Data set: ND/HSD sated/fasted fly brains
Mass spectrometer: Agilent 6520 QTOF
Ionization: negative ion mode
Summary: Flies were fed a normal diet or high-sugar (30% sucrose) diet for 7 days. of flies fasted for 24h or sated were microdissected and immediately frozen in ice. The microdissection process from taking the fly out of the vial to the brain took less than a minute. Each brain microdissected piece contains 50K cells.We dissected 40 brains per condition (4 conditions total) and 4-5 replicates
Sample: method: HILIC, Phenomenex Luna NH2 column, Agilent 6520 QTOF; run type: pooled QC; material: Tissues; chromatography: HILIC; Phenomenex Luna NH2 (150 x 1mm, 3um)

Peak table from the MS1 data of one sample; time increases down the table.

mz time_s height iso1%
412.826 1742 1.3e3 -
711.972 1742 1.1e3 -
240.870 1742 9.8e2 -
251.096 1742 8.2e2 -
270.171 1742 7.9e2 -
285.099 1743 2.1e3 24
288.939 1743 1.6e3 -
415.235 1743 9.9e2 -
504.857 1743 7.4e2 -
173.111 1743 7.4e2 -
395.869 1744 1.5e3 -
534.805 1744 1.4e3 -
270.937 1744 1.1e3 -
199.168 1744 1.0e3 -
299.189 1744 9.7e2 -
345.002 1744 8.1e2 -
187.095 1744 7.5e2 -
415.873 1744 7.3e2 -
141.016 1744 7.0e2 -
312.982 1745 1.1e3 -
158.091 1745 9.1e2 -
430.840 1745 8.0e2 -
138.936 1746 6.9e2 -
435.123 1747 2.5e3 -
258.535 1747 2.0e3 -
239.146 1747 1.1e3 -
374.853 1747 9.7e2 -
257.927 1747 8.2e2 -
332.901 1747 7.6e2 -
388.822 1747 7.3e2 -
259.923 1747 6.9e2 -
481.305 1748 2.8e3 -
558.065 1748 8.4e2 -
426.883 1749 1.3e3 -
271.157 1749 1.1e3 -
247.044 1749 1.0e3 -
709.959 1749 9.6e2 -
259.920 1749 7.6e2 -
468.845 1750 9.0e2 -
338.065 1750 7.9e2 -
172.105 1750 7.6e2 -
335.901 1751 2.4e3 -
174.046 1751 1.5e3 -
235.915 1751 1.0e3 -
257.924 1751 9.3e2 -
350.900 1751 8.7e2 -
236.993 1751 8.5e2 -
558.059 1752 7.9e2 -
193.052 1753 1.7e3 -
129.087 1753 9.0e2 -
270.939 1755 1.4e3 -
214.914 1755 1.1e3 -
468.838 1755 7.9e2 -
312.981 1756 1.0e3 -
253.016 1757 1.8e3 -
370.869 1757 1.8e3 -
505.989 1757 8.3e2 -
251.095 1757 7.6e2 -
195.034 1758 1.3e3 -
235.918 1758 8.3e2 -
430.839 1758 8.1e2 -
281.249 1758 7.5e2 -
486.856 1758 7.2e2 -
192.906 1759 1.3e3 -
150.938 1759 1.1e3 -
294.992 1759 1.1e3 -
285.167 1759 1.0e3 -
196.994 1759 9.2e2 -
273.880 1759 8.4e2 -
271.153 1759 7.3e2 -
450.835 1759 7.1e2 -
253.966 1760 1.6e3 -
259.026 1760 1.2e3 -
293.889 1760 1.0e3 -
706.996 1760 8.1e2 -
330.978 1760 7.3e2 -
291.029 1761 1.3e3 -
313.893 1761 1.2e3 -
469.247 1761 9.7e2 -
275.104 1761 8.1e2 -
299.188 1761 7.9e2 -
227.199 1761 7.4e2 -
504.946 1762 1.0e3 -
331.141 1763 1.0e3 -
256.237 1763 9.9e2 -
248.081 1763 8.4e2 -
197.036 1767 1.1e3 -
237.076 1767 7.8e2 -
238.919 1767 7.7e2 -
338.073 1768 7.0e2 -
252.470 1769 1.8e3 -
193.053 1770 1.5e3 -
177.042 1770 1.3e3 -
722.975 1770 1.3e3 -
294.993 1770 1.0e3 -
239.149 1770 9.7e2 -
271.157 1770 8.5e2 -
233.046 1770 8.4e2 -
150.936 1771 1.3e3 -
235.178 1771 1.1e3 -
184.990 1771 1.1e3 -
518.851 1771 8.4e2 -
258.536 1771 6.9e2 -
195.036 1772 1.4e3 -
354.853 1772 8.6e2 -
172.108 1772 8.1e2 -
94.981 1772 6.9e2 -
313.894 1773 8.0e2 -
270.934 1775 9.3e2 -
419.010 1776 8.8e2 -
240.870 1776 7.6e2 -
366.929 1776 7.0e2 -
294.886 1777 2.4e3 -
294.988 1777 1.2e3 -
504.939 1777 1.0e3 -
143.069 1777 8.7e2 -
214.914 1777 7.3e2 -
969.006 1777 7.1e2 -
449.204 1777 7.0e2 -
370.868 1778 1.6e3 -
314.893 1778 1.0e3 -
251.098 1778 8.3e2 -
578.817 1779 7.3e2 -
432.828 1780 1.1e3 -
468.238 1780 9.4e2 -
173.078 1780 8.8e2 -
684.458 1780 7.1e2 -
331.138 1782 1.1e3 -
196.907 1782 9.1e2 -
229.014 1782 8.1e2 -
362.051 1783 1.1e3 -
294.994 1783 1.0e3 -
709.965 1783 7.9e2 -
273.882 1783 7.2e2 -
348.906 1784 1.7e3 29
372.971 1784 1.1e3 -
174.044 1785 1.5e3 -
259.029 1785 7.1e2 -
435.120 1787 1.9e3 -
199.169 1787 9.7e2 -
227.201 1787 8.6e2 -
330.990 1787 8.3e2 -
248.081 1787 8.1e2 -
209.061 1787 7.9e2 -
457.828 1787 7.5e2 -
229.009 1788 9.1e2 -
197.032 1788 9.0e2 -
416.871 1788 8.1e2 -
150.938 1788 7.4e2 -
386.037 1788 7.4e2 -
331.135 1789 1.2e3 -
350.859 1789 9.7e2 -
468.845 1789 8.3e2 -
426.074 1789 8.1e2 -
318.888 1789 7.5e2 -
195.035 1790 1.2e3 -
270.884 1790 1.1e3 -
359.172 1790 7.9e2 -
426.881 1791 1.3e3 -
430.836 1791 8.3e2 -
711.979 1791 8.1e2 66
171.135 1792 1.7e3 -
120.039 1793 9.9e2 -
209.063 1794 7.7e2 -
253.470 1795 1.2e3 -
116.928 1795 8.7e2 -
275.106 1795 8.1e2 -
313.898 1796 8.1e2 -
417.076 1796 7.8e2 -
312.981 1797 9.0e2 -
293.890 1798 1.1e3 -
196.904 1798 9.4e2 -
270.880 1798 9.3e2 -
152.928 1798 7.0e2 -
253.013 1799 1.7e3 -
299.186 1799 8.0e2 -
1031.979 1800 7.9e2 -
177.041 1801 1.2e3 -
171.133 1802 1.8e3 -
697.472 1802 9.7e2 -
294.991 1802 8.7e2 -
252.469 1803 1.2e3 -
197.036 1803 1.0e3 -
331.902 1803 6.9e2 -
412.825 1804 1.4e3 -
270.938 1804 8.4e2 -
236.913 1804 7.2e2 -
356.993 1804 7.0e2 -
372.971 1805 1.1e3 -
435.118 1806 1.7e3 -
372.967 1806 9.0e2 -
288.908 1807 1.4e3 -
177.037 1807 1.0e3 -
535.808 1807 8.7e2 -
199.171 1808 1.2e3 -
253.471 1808 7.1e2 -
311.903 1809 7.7e2 -
711.476 1810 1.3e3 -
330.985 1810 7.2e2 -
426.024 1811 1.0e3 -
314.894 1811 1.0e3 -
197.035 1811 9.8e2 -
435.111 1812 1.8e3 -
270.884 1812 1.1e3 -
331.142 1812 9.1e2 -
807.992 1812 7.9e2 -
697.461 1813 9.2e2 -
252.471 1813 8.1e2 -
253.469 1813 7.7e2 -
711.973 1814 6.9e2 -
412.821 1815 1.1e3 -
253.967 1815 9.6e2 -
535.803 1815 7.2e2 -
197.038 1817 9.0e2 -
314.898 1817 8.9e2 -
271.085 1817 7.1e2 -
318.885 1818 7.0e2 -
408.879 1819 1.4e3 -
419.014 1819 8.5e2 -
724.981 1819 7.2e2 -
426.021 1820 1.2e3 -
177.038 1820 1.1e3 -
426.073 1820 9.0e2 -
270.935 1822 9.8e2 -
372.970 1822 8.5e2 -
257.923 1822 7.0e2 -
435.105 1824 1.4e3 -
176.895 1824 1.1e3 -
356.994 1824 7.5e2 -
288.908 1825 1.3e3 -
364.889 1825 7.8e2 -
174.043 1826 1.5e3 -
270.939 1826 1.1e3 -
314.890 1826 9.0e2 -
984.006 1826 8.8e2 -
129.088 1826 8.2e2 -
313.893 1826 7.7e2 -
457.829 1827 8.5e2 -
416.877 1827 7.7e2 -
536.806 1827 7.1e2 -
270.883 1828 9.8e2 -
171.133 1829 1.6e3 -
253.016 1829 1.4e3 -
247.046 1829 1.2e3 -
133.013 1829 9.1e2 -
291.029 1829 7.9e2 -
711.975 1829 7.7e2 -
261.056 1829 7.5e2 -
697.961 1829 7.3e2 -
294.995 1830 9.1e2 -
968.996 1830 7.6e2 -
208.072 1831 1.7e3 -
197.037 1831 1.0e3 -
709.954 1831 7.8e2 -
397.864 1832 2.2e3 -
275.105 1832 7.9e2 -
193.054 1833 1.8e3 -
177.038 1833 1.5e3 -
233.924 1833 1.5e3 -
435.115 1834 1.4e3 -
312.985 1834 9.9e2 -
318.891 1834 7.7e2 -
288.946 1835 9.5e2 -
196.905 1836 1.0e3 -
195.906 1836 1.0e3 -
271.155 1837 7.9e2 -
114.928 1837 7.4e2 -
354.855 1838 7.1e2 -
313.894 1839 7.2e2 -
141.016 1840 6.9e2 -
247.042 1841 1.3e3 -
331.138 1841 8.8e2 -
212.073 1841 7.9e2 -
253.015 1842 1.8e3 -
254.915 1842 7.0e2 -
359.172 1842 7.0e2 -
536.802 1843 7.9e2 -
195.904 1844 9.9e2 -
169.087 1844 8.0e2 -
314.964 1844 7.7e2 -
430.836 1844 7.3e2 -
374.855 1845 7.4e2 -
174.043 1846 1.5e3 -
354.848 1846 9.1e2 -
419.009 1847 1.1e3 -
288.945 1847 1.0e3 -
261.056 1847 8.4e2 -
192.905 1848 1.3e3 -
158.090 1848 8.7e2 -
196.995 1848 8.0e2 -
275.020 1848 7.3e2 -
168.967 1849 7.6e2 -
372.972 1849 7.2e2 -
138.935 1849 6.9e2 -
288.908 1850 1.7e3 -
473.845 1850 1.5e3 -
235.181 1850 1.4e3 -
697.970 1850 9.4e2 -
214.915 1850 8.7e2 -
709.958 1850 7.8e2 -
176.894 1851 7.7e2 -
356.992 1852 1.0e3 -
294.994 1852 9.1e2 -
235.916 1852 7.9e2 -
426.075 1852 7.7e2 -
386.031 1853 9.5e2 -
291.028 1853 8.8e2 -
417.074 1853 7.6e2 -
335.901 1855 2.2e3 -
251.971 1855 2.0e3 -
195.906 1855 1.0e3 -
173.077 1855 9.6e2 -
330.987 1855 9.4e2 -
112.984 1855 9.2e2 -
605.997 1855 7.0e2 -
233.047 1856 8.6e2 -
275.105 1856 8.3e2 -
415.874 1856 7.1e2 -
310.901 1857 2.5e3 30
186.973 1857 1.7e3 -
196.905 1857 9.4e2 -
166.021 1857 7.0e2 -
412.824 1858 1.7e3 -
133.008 1858 1.3e3 -
192.904 1859 1.4e3 -
197.037 1859 1.2e3 -
184.989 1859 8.7e2 -
261.059 1859 7.8e2 -
294.989 1859 7.6e2 -
257.925 1859 7.0e2 -
185.118 1859 7.0e2 -
456.831 1860 2.1e3 -
253.013 1860 1.3e3 -
983.996 1860 1.3e3 -
209.066 1860 1.1e3 -
338.067 1860 9.6e2 -
350.853 1860 7.0e2 -
288.911 1861 1.6e3 -
174.048 1861 1.1e3 -
518.846 1861 8.5e2 -
227.201 1863 1.1e3 -
314.894 1863 1.0e3 -
275.017 1863 8.6e2 -
710.472 1864 1.9e3 -
171.135 1864 1.8e3 -
177.038 1864 1.4e3 -
348.906 1864 1.3e3 -
270.937 1864 1.0e3 -
722.975 1864 8.1e2 -
233.924 1865 1.9e3 -
346.056 1865 1.3e3 -
390.861 1865 1.3e3 -
116.962 1865 1.1e3 -
331.137 1865 7.4e2 -
313.896 1865 7.3e2 -
476.839 1866 1.9e3 -
330.903 1866 1.7e3 -
287.912 1866 8.8e2 -
356.997 1866 8.5e2 -
395.868 1868 1.7e3 -
174.044 1868 9.7e2 -
578.816 1868 7.8e2 -
150.936 1869 1.5e3 -
419.013 1869 9.2e2 -
331.142 1869 8.4e2 -
173.078 1869 8.4e2 -
294.993 1869 7.9e2 -
209.936 1869 7.1e2 -
294.883 1870 2.1e3 -
417.074 1870 9.6e2 -
185.153 1870 7.5e2 -
156.945 1871 1.8e3 -
253.018 1871 1.4e3 -
152.931 1871 1.0e3 -
386.033 1872 8.2e2 -
552.821 1872 8.2e2 -
807.991 1873 9.6e2 -
294.885 1874 1.9e3 -
270.881 1874 1.6e3 -
288.947 1874 9.8e2 -
252.962 1875 1.4e3 -
120.038 1875 1.2e3 -
176.896 1876 9.9e2 -
196.907 1876 9.8e2 -
171.135 1877 2.2e3 -
432.828 1877 7.2e2 -
426.887 1878 8.9e2 -
457.829 1879 9.5e2 -
197.037 1879 9.4e2 -
233.043 1879 8.1e2 -
318.891 1880 7.2e2 -
141.018 1882 8.7e2 -
362.054 1882 7.8e2 -
174.043 1883 8.6e2 -
313.898 1883 7.5e2 -
518.852 1883 7.4e2 -
534.808 1885 2.3e3 37
177.040 1885 1.8e3 -
195.034 1885 1.3e3 -
199.169 1885 1.1e3 -
